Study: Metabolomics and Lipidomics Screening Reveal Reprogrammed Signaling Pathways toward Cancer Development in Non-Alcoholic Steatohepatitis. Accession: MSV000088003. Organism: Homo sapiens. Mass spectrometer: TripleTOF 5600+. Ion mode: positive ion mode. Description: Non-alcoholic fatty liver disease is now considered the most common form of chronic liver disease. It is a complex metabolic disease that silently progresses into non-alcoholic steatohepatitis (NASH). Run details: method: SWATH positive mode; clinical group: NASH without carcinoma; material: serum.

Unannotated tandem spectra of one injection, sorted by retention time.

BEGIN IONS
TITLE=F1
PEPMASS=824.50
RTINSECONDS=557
821.507 56
812.496 68
811.492 156
808.432 88
807.429 230
806.424 417
805.421 999
803.388 77
802.392 202
801.388 354
END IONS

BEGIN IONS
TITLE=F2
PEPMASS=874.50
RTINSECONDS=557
872.549 999
870.524 67
869.524 208
868.513 432
856.532 106
855.511 175
853.525 114
852.464 170
851.462 464
850.454 376
END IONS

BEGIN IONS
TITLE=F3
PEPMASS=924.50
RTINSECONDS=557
918.483 210
917.490 572
914.548 256
913.546 634
912.537 999
909.556 186
909.308 167
909.062 138
908.816 143
895.515 228
END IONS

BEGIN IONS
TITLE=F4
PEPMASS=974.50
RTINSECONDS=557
972.352 509
964.592 705
964.353 567
964.103 465
961.529 496
960.589 433
958.554 457
957.559 558
956.555 999
953.561 776
END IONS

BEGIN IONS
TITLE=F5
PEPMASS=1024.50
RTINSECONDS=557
1022.484 349
1021.525 442
1015.499 327
1014.987 390
1014.498 999
1013.991 931
1004.620 324
1001.600 345
1001.349 338
1000.584 337
END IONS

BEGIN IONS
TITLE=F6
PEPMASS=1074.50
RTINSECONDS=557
1070.030 379
1069.518 378
1069.271 459
1067.598 477
1062.580 383
1059.776 451
1059.514 747
1059.277 999
1059.029 711
1055.562 381
END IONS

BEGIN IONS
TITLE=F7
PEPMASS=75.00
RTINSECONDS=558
73.064 40
72.046 76
70.066 78
69.045 273
65.040 67
61.031 111
60.051 90
59.051 999
53.040 91
53.003 76
END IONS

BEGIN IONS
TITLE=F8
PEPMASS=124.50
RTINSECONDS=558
121.033 121
118.087 999
79.056 107
77.038 107
73.065 130
70.067 147
65.040 174
59.072 206
59.049 205
58.065 709
END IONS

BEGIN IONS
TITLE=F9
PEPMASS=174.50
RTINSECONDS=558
163.118 336
163.038 329
162.113 999
149.023 864
135.102 379
135.046 570
105.032 332
84.081 380
70.065 388
59.054 308
END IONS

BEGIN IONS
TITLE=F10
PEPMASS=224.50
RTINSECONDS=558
219.055 116
217.106 214
207.159 410
205.155 289
170.060 157
158.060 115
149.022 260
131.106 412
73.064 999
59.048 122
END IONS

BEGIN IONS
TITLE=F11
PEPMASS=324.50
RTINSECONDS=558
317.116 501
309.200 370
307.144 459
302.115 622
301.126 999
256.102 387
255.112 541
197.931 540
133.086 738
89.060 672
END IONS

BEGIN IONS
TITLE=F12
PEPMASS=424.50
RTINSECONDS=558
415.262 253
414.765 252
406.756 120
406.252 231
384.242 125
265.166 109
221.138 244
177.113 509
133.087 999
89.060 737
END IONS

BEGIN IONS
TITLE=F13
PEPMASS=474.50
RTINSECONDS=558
465.284 544
459.280 523
456.772 612
453.212 569
445.120 528
429.092 441
341.018 795
177.111 491
133.085 999
89.059 726
END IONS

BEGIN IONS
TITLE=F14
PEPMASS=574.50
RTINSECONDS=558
569.298 808
567.327 742
564.352 459
563.426 277
563.248 999
562.344 652
545.316 370
177.113 284
133.087 638
89.060 383
END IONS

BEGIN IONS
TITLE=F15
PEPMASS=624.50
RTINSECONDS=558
620.373 732
619.867 923
611.354 523
610.186 631
606.872 622
606.371 999
597.856 850
589.343 568
166.085 638
133.085 837
END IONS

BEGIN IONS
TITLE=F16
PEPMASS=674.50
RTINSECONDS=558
669.305 196
654.266 286
652.427 266
611.244 359
497.200 382
324.155 438
235.109 255
177.089 999
133.085 233
120.080 526
END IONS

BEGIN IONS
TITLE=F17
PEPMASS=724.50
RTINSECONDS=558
718.264 438
717.766 440
710.277 371
709.780 405
699.785 556
699.285 999
698.789 563
324.154 372
177.086 685
120.080 279
END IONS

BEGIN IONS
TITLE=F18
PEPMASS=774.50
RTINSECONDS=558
767.456 298
764.371 283
763.401 375
762.396 269
761.392 999
760.216 185
759.226 226
758.371 267
757.365 560
133.086 163
END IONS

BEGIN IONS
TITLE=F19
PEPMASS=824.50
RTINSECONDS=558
824.491 310
812.499 80
811.486 180
808.433 57
807.433 276
806.430 381
805.422 999
803.384 118
802.388 180
801.391 466
END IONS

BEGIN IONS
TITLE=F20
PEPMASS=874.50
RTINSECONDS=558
872.544 999
870.521 101
869.518 179
868.514 331
856.522 95
855.520 139
853.522 102
852.450 119
851.458 361
850.456 243
END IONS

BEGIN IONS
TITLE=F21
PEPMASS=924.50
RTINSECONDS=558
917.490 452
914.549 272
913.543 549
912.535 999
909.555 255
909.310 172
909.058 219
908.806 214
908.550 196
895.518 201
END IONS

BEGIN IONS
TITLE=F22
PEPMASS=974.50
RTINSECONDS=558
972.369 232
971.375 351
964.588 231
964.349 257
962.545 244
961.515 459
958.577 260
957.564 709
956.557 999
953.590 253
END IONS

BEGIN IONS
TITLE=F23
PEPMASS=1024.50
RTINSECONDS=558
1022.508 362
1021.513 749
1018.625 403
1016.620 354
1014.988 611
1014.499 936
1013.984 999
1005.981 359
1002.591 433
1001.607 455
END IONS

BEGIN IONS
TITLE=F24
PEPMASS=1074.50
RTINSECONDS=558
1070.026 417
1069.771 627
1069.533 510
1068.556 451
1059.772 527
1059.519 574
1059.276 999
1059.021 754
1056.402 454
926.366 486
END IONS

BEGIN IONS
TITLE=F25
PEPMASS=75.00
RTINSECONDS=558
70.049 45
69.046 142
61.027 42
60.055 191
59.053 999
58.037 62
56.050 40
53.004 236
END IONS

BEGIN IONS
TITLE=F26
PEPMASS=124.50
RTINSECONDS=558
119.090 134
118.086 840
91.053 133
77.039 130
73.065 222
70.065 159
65.037 202
59.071 235
59.050 344
58.065 999
END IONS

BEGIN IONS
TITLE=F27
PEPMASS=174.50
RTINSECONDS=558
171.103 208
170.091 379
163.037 258
162.112 999
157.095 241
156.082 224
149.022 659
135.042 473
130.085 330
70.063 210
END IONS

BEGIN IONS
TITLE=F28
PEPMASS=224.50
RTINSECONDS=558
219.057 109
217.108 163
207.160 342
205.160 186
149.023 299
131.108 269
93.070 91
77.038 92
73.065 999
59.050 137
END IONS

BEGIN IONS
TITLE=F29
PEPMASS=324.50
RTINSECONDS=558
317.114 712
314.155 443
302.103 519
301.132 999
219.094 441
203.054 543
177.115 554
133.088 779
98.984 448
89.060 503
END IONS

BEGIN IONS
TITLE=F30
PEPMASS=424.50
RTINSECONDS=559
415.262 332
414.764 335
409.188 189
406.255 386
404.236 196
221.141 399
199.128 154
177.113 632
133.086 999
89.059 555
END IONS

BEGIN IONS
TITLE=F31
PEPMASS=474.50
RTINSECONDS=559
465.285 526
459.285 383
456.773 657
454.266 386
453.220 412
445.120 783
429.088 533
341.017 795
133.087 999
89.058 637
END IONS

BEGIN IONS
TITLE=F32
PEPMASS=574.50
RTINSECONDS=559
569.299 818
567.332 679
564.363 722
563.241 999
562.346 494
553.835 392
553.321 416
545.321 368
133.086 745
89.060 427
END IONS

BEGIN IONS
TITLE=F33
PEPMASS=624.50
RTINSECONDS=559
620.248 559
619.748 674
619.488 290
611.355 260
611.240 365
606.366 294
597.856 277
166.085 999
133.086 335
120.080 685
END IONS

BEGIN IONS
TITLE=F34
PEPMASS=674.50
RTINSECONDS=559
669.302 225
657.296 258
654.762 305
654.264 379
611.234 324
497.200 338
382.174 256
324.155 464
177.086 999
120.081 546
END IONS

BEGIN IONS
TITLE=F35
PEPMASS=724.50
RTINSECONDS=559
720.771 342
718.265 392
717.765 391
710.279 385
709.780 410
699.786 719
699.287 999
698.789 731
324.156 367
177.088 743
END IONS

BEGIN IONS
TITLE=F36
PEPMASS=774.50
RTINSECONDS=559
767.472 244
764.365 468
763.422 322
762.405 352
761.399 999
759.235 238
758.733 222
758.365 208
758.233 184
757.369 741
END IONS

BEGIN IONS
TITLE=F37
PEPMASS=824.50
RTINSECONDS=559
822.486 73
812.488 98
811.491 171
808.462 93
807.427 256
806.423 458
805.419 999
803.390 128
802.393 268
801.390 467
END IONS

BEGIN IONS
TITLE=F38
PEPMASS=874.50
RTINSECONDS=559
872.542 999
870.528 93
869.517 213
868.512 398
856.519 86
855.518 155
853.517 76
852.456 170
851.453 349
850.448 242
END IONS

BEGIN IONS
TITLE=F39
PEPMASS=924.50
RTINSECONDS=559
918.500 291
917.488 440
914.547 295
913.548 569
912.541 999
909.314 200
909.062 227
908.812 187
908.551 173
895.503 164
END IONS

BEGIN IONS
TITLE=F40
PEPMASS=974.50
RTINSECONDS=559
964.353 174
963.576 157
962.523 215
961.512 339
959.579 148
958.566 314
957.566 769
956.564 999
953.576 161
939.545 125
END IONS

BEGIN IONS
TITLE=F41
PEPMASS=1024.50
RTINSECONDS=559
1022.479 311
1021.509 529
1019.625 292
1015.599 274
1015.488 315
1014.983 607
1014.492 999
1013.993 784
1001.583 307
1000.600 505
END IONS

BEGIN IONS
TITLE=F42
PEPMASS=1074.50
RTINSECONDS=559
1069.263 531
1059.522 461
1059.015 516
1057.391 442
1056.390 602
1047.423 422
1045.411 611
927.349 524
926.343 999
869.335 451
END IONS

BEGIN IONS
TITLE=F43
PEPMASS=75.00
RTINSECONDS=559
72.081 82
69.045 182
65.039 47
61.040 183
60.052 107
59.051 999
58.065 45
58.029 59
54.001 50
53.002 117
END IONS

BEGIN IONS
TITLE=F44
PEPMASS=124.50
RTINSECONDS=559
121.027 139
118.085 999
91.052 105
84.081 121
73.065 121
72.081 134
70.064 158
65.038 181
59.072 231
58.065 628
END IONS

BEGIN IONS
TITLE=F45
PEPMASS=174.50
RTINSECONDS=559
163.042 428
162.112 895
149.023 999
135.046 899
105.071 409
91.055 742
84.082 504
77.040 542
73.065 529
70.065 550
END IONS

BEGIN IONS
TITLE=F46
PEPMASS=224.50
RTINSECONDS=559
217.110 272
207.161 408
205.160 254
173.081 150
165.055 117
155.072 115
149.025 308
131.108 330
73.066 999
59.050 147
END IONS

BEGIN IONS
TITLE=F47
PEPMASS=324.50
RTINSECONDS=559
322.136 323
315.148 322
309.190 399
301.127 999
256.095 372
255.111 383
223.069 375
133.085 706
111.116 314
89.060 363
END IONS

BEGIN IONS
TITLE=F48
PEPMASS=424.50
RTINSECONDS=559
415.259 349
415.202 193
414.766 360
406.250 181
221.138 255
199.125 167
177.113 606
133.086 999
89.059 770
87.043 174
END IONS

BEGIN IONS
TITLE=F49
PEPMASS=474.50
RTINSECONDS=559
470.273 521
465.290 531
457.278 627
456.771 981
445.124 807
429.093 678
341.024 713
177.115 536
133.087 999
89.061 654
END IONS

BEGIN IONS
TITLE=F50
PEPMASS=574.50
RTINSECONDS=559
570.298 430
569.292 999
567.328 772
564.360 535
563.420 510
563.248 631
562.347 576
553.322 367
545.315 379
133.086 574
END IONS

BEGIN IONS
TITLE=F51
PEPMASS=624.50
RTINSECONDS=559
620.760 176
620.257 428
619.756 380
611.246 221
497.204 176
313.158 150
177.107 103
167.091 121
166.088 999
120.082 472
END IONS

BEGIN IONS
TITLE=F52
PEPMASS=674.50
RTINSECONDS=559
668.696 384
660.710 368
658.208 450
657.708 628
655.260 392
654.763 549
654.263 492
324.156 508
177.087 999
120.081 425
END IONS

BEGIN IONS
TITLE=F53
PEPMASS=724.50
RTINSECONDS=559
721.269 321
718.268 420
717.767 331
710.279 347
709.777 330
699.790 650
699.290 999
698.792 921
324.160 310
177.089 667
END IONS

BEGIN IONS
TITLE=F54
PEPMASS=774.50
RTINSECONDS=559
768.463 195
767.464 415
765.370 263
764.370 601
763.419 406
762.396 399
761.392 999
759.226 263
758.229 197
757.369 689
END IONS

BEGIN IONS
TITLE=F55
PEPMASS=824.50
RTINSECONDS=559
824.492 404
812.494 90
811.492 199
808.435 128
807.423 284
806.426 426
805.421 999
803.388 111
802.393 202
801.391 456
END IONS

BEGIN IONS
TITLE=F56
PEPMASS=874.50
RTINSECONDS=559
872.548 999
872.324 167
869.528 222
868.518 455
857.330 123
856.529 94
855.518 178
852.473 134
851.458 356
850.452 313
END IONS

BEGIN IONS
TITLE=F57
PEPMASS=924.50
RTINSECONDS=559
918.511 207
917.491 378
915.558 155
914.554 222
913.554 445
912.546 999
909.315 326
909.069 211
908.816 200
908.562 159
END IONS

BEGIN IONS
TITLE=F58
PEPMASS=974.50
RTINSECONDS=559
972.381 116
971.373 136
964.358 153
962.541 178
961.534 355
959.580 118
958.580 220
957.578 490
956.572 999
939.543 196
END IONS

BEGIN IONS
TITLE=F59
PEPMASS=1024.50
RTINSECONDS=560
1022.525 281
1021.528 999
1017.455 269
1014.996 568
1014.500 929
1013.991 650
1002.604 335
1002.394 327
1001.580 248
1001.350 341
END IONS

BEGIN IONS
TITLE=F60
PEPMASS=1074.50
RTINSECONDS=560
1059.271 456
1056.389 924
1055.416 473
1046.427 612
1045.425 836
927.340 907
926.345 999
909.330 435
869.330 458
740.276 783
END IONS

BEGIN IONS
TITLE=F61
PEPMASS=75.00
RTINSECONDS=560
70.064 76
69.045 167
61.040 142
61.024 65
60.049 123
59.050 999
53.001 170
END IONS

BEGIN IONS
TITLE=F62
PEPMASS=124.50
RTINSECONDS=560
121.028 177
120.081 138
118.085 999
73.065 211
72.081 230
70.065 149
65.039 172
59.072 164
59.049 271
58.065 684
END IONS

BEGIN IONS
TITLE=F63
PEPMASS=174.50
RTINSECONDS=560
163.044 411
162.111 642
149.022 999
135.046 536
130.086 446
107.049 437
105.069 411
91.055 428
77.039 700
70.066 644
END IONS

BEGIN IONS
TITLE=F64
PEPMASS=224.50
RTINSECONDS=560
217.109 307
207.160 543
205.160 401
173.079 214
160.077 157
155.072 306
149.024 537
141.007 153
131.108 460
73.066 999
END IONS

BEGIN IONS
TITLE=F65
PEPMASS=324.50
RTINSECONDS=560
321.132 522
311.146 578
306.162 480
305.141 375
302.111 702
301.126 999
283.110 418
255.116 384
184.101 440
89.058 445
END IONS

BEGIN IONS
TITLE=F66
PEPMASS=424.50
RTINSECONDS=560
415.260 286
415.201 199
414.765 376
409.187 160
406.252 291
221.141 271
221.084 166
177.114 609
133.087 999
89.061 644
END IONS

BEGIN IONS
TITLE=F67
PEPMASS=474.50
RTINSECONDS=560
465.283 515
456.772 467
453.211 462
445.122 655
429.090 347
341.019 703
221.084 435
177.113 335
133.088 999
89.061 779
END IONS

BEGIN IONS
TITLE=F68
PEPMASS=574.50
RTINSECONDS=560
570.299 265
569.300 999
567.305 657
564.355 305
563.422 248
563.251 430
562.343 337
561.398 246
553.312 446
133.087 319
END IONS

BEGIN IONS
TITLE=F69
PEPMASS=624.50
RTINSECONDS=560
620.759 198
620.257 464
619.757 429
611.244 225
497.204 213
382.175 145
313.158 180
167.091 140
166.088 999
120.082 507
END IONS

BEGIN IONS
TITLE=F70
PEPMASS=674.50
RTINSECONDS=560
668.701 409
660.714 359
658.212 570
657.711 687
654.261 408
650.724 380
497.199 350
324.155 501
177.088 999
120.081 505
END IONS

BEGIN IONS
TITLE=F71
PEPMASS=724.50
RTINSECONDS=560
718.265 551
717.769 380
710.279 477
709.780 430
700.287 395
699.786 782
699.287 999
698.792 983
324.158 451
177.089 865
END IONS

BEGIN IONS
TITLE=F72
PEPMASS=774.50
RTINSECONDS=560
768.477 279
767.464 428
765.357 263
764.363 609
763.417 370
762.392 370
761.396 999
759.222 316
758.371 212
757.364 763
END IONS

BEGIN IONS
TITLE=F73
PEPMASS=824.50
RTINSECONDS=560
821.517 68
812.484 119
811.488 215
808.428 100
807.435 337
806.427 459
805.423 999
803.391 131
802.390 304
801.394 515
END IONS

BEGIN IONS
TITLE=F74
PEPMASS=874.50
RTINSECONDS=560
872.550 999
872.325 272
869.517 215
868.516 410
857.325 141
856.527 109
856.349 165
855.516 183
851.453 387
850.449 310
END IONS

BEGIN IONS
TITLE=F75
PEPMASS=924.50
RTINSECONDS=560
918.503 168
917.500 364
914.559 242
913.541 489
912.544 999
909.548 171
909.322 242
909.064 153
908.808 148
895.527 189
END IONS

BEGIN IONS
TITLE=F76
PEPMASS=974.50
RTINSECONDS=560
972.381 125
971.369 115
964.347 148
963.547 131
962.532 205
961.532 368
959.586 103
958.580 230
957.572 545
956.570 999
END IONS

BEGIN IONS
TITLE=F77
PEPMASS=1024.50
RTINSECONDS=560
1022.481 351
1021.518 414
1020.130 297
1015.519 278
1014.988 411
1014.489 999
1013.987 556
1012.860 301
1005.569 282
1002.613 420
END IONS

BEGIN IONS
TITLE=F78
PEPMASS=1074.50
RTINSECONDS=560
1057.394 334
1056.398 953
1055.407 369
1046.416 404
1045.417 687
927.346 509
926.351 999
909.331 354
869.326 527
740.280 469
END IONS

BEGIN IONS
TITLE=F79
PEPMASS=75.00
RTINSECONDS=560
70.063 46
69.042 81
65.035 41
61.035 132
60.078 52
60.048 101
59.049 999
58.027 94
55.053 46
53.001 141
END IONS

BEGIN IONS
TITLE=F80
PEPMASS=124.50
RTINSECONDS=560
121.027 119
118.087 999
84.079 85
73.063 271
72.080 95
70.063 149
65.037 95
59.072 189
59.048 231
58.063 423
END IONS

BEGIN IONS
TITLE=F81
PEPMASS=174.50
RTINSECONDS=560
162.115 824
149.024 999
135.045 638
133.066 301
130.086 397
105.071 421
91.054 528
84.082 389
77.038 320
70.067 453
END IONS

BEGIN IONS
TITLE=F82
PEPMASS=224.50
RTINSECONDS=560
219.055 144
217.106 248
207.160 351
205.159 256
173.083 149
159.066 146
149.022 398
131.105 254
73.064 999
59.049 139
END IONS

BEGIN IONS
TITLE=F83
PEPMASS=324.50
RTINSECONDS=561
321.128 652
315.141 537
303.095 614
302.107 713
301.134 999
283.107 532
256.095 598
215.123 719
197.926 727
133.085 760
END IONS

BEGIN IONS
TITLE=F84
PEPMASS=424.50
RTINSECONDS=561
415.258 307
415.197 269
414.764 199
413.250 187
406.254 250
243.152 156
221.140 186
177.113 491
133.086 999
89.059 890
END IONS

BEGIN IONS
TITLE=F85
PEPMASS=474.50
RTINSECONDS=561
459.275 440
456.773 595
453.208 557
445.118 655
429.087 568
341.017 999
221.084 429
177.112 419
133.085 890
89.058 680
END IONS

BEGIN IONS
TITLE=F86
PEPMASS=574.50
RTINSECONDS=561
570.298 496
569.291 999
567.301 565
564.355 560
563.417 518
563.238 572
562.337 292
554.319 255
553.321 421
133.086 331
END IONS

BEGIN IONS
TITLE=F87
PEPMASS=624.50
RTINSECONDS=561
620.759 187
620.256 393
619.756 342
611.247 226
497.203 175
382.176 115
313.158 145
167.092 116
166.088 999
120.082 435
END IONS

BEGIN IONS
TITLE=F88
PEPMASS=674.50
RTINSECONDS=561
668.706 389
660.717 389
658.713 410
658.215 602
657.712 821
655.257 433
654.765 410
650.724 391
177.089 999
120.082 442
END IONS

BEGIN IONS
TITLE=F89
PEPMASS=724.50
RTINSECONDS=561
721.268 349
718.265 441
717.768 364
710.279 440
700.289 333
699.786 747
699.285 999
698.792 763
324.157 344
177.088 774
END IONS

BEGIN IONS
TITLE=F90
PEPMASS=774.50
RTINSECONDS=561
767.456 378
766.477 222
764.361 462
763.427 508
762.399 428
761.396 999
759.369 219
759.226 333
758.366 351
757.361 698
END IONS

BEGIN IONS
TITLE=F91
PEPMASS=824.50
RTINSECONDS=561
824.492 392
812.501 87
811.497 178
810.490 76
808.430 93
807.435 269
806.422 427
805.422 999
802.390 279
801.390 500
END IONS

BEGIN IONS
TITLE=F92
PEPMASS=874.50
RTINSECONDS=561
872.548 999
872.326 391
869.521 206
868.517 393
857.340 192
856.352 171
855.512 181
852.468 176
851.460 370
850.452 326
END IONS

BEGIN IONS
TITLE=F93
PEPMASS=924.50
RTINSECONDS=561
918.491 170
917.493 509
914.545 342
913.541 473
912.541 999
909.314 288
909.070 259
908.552 253
904.564 189
895.526 159
END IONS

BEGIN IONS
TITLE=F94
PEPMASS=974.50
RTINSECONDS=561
971.384 160
964.848 132
964.595 123
964.356 105
962.532 149
961.517 373
958.564 251
957.569 652
956.567 999
939.552 143
END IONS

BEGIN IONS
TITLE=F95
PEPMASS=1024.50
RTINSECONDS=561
1021.508 940
1020.616 393
1015.501 487
1014.987 684
1014.492 999
1013.994 897
1005.573 374
1003.600 374
1001.599 468
1000.588 457
END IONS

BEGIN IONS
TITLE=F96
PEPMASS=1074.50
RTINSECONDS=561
1057.401 420
1056.404 690
1055.405 302
1046.431 435
1045.420 737
927.350 707
926.348 999
909.336 337
869.335 412
740.284 629
END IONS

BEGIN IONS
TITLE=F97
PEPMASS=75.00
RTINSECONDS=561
70.067 41
69.046 187
61.037 180
60.043 70
59.051 999
53.003 107
END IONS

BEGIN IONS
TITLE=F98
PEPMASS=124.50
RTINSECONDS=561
118.088 999
84.081 121
73.065 283
72.081 188
70.064 196
65.039 241
60.050 118
59.073 220
59.050 489
58.066 820
END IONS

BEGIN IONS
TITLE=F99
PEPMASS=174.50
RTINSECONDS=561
171.107 332
163.039 433
162.114 953
157.089 347
151.111 416
149.023 999
135.045 772
120.081 339
91.053 346
73.065 348
END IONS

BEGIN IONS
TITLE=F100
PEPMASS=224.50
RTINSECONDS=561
219.053 173
217.105 466
207.161 589
205.158 255
173.080 235
159.066 148
149.021 430
131.105 510
73.063 999
59.048 192
END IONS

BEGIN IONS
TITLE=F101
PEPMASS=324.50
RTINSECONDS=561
317.120 618
311.132 418
309.185 564
305.157 577
302.123 544
301.138 999
265.162 426
255.115 636
180.103 716
133.089 586
END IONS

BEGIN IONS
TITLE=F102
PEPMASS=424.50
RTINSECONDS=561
415.262 330
415.191 190
414.758 359
409.190 204
404.236 165
295.102 188
221.140 310
177.114 523
133.087 999
89.060 828
END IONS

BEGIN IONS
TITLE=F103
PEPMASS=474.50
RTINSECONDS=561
453.204 358
448.258 441
445.118 456
429.092 415
341.019 828
281.050 388
207.033 479
177.111 442
133.084 987
89.059 999
END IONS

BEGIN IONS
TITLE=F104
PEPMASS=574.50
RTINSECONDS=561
570.302 333
569.299 999
567.271 246
564.357 199
563.430 261
563.244 352
562.342 372
554.334 211
553.324 413
133.087 266
END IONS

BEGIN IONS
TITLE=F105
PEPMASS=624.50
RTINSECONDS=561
620.759 163
620.256 445
619.755 320
611.247 221
497.202 180
382.174 111
313.157 156
167.091 145
166.087 999
120.082 441
END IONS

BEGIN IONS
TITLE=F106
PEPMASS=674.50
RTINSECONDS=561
668.704 362
661.214 346
660.720 324
658.214 566
657.715 727
655.258 331
654.763 394
324.160 486
177.089 999
120.081 453
END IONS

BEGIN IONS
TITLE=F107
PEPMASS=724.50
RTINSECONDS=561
721.266 308
718.761 301
718.262 454
710.272 377
700.285 410
699.786 833
699.282 999
698.789 530
324.155 311
177.086 703
END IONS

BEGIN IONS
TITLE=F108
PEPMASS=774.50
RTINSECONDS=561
767.469 310
765.364 282
764.371 580
763.422 448
762.394 393
761.391 971
759.370 228
759.222 357
758.365 450
757.363 999
END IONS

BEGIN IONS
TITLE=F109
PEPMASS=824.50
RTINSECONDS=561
824.492 527
812.504 97
811.488 267
808.456 108
807.446 355
806.435 473
805.426 999
803.391 111
802.397 225
801.396 587
END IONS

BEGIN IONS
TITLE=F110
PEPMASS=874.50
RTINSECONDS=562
872.545 999
872.325 331
869.517 244
868.515 529
857.337 175
856.349 180
855.516 207
852.461 138
851.460 417
850.455 292
END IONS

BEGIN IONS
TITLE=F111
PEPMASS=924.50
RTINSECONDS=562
917.502 391
915.558 205
914.547 264
913.546 622
912.541 999
909.565 180
909.317 181
909.062 238
908.815 237
908.558 190
END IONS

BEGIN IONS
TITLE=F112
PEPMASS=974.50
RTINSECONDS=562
971.362 192
964.599 180
964.344 125
962.516 167
961.510 461
958.581 214
957.569 538
956.566 999
951.579 122
939.550 137
END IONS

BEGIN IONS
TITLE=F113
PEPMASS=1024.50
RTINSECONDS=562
1021.523 880
1020.953 406
1020.600 397
1014.978 882
1014.490 597
1013.991 999
1005.594 508
1001.590 546
1000.585 507
988.623 398
END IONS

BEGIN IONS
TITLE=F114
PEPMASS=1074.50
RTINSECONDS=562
1057.411 317
1056.390 548
1055.401 268
1046.430 389
1045.416 618
927.352 399
926.356 999
909.336 258
869.325 396
740.284 522
END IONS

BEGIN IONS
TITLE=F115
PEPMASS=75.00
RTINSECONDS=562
69.043 116
61.038 150
60.079 84
60.044 71
59.049 999
58.029 64
55.053 52
53.038 44
53.000 139
END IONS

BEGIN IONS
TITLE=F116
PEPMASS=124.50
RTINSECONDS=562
121.027 145
118.086 915
77.037 156
73.064 152
72.080 181
70.065 215
65.038 208
59.073 198
59.048 284
58.065 999
END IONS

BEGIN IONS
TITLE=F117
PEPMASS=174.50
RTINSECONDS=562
171.146 244
163.114 286
163.036 515
162.112 701
150.027 255
149.025 999
135.044 423
73.065 261
70.064 259
59.049 322
END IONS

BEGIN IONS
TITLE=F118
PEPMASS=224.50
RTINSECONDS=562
220.181 156
219.055 166
217.111 306
207.161 472
205.160 352
173.079 178
159.066 186
149.024 593
131.109 385
73.065 999
END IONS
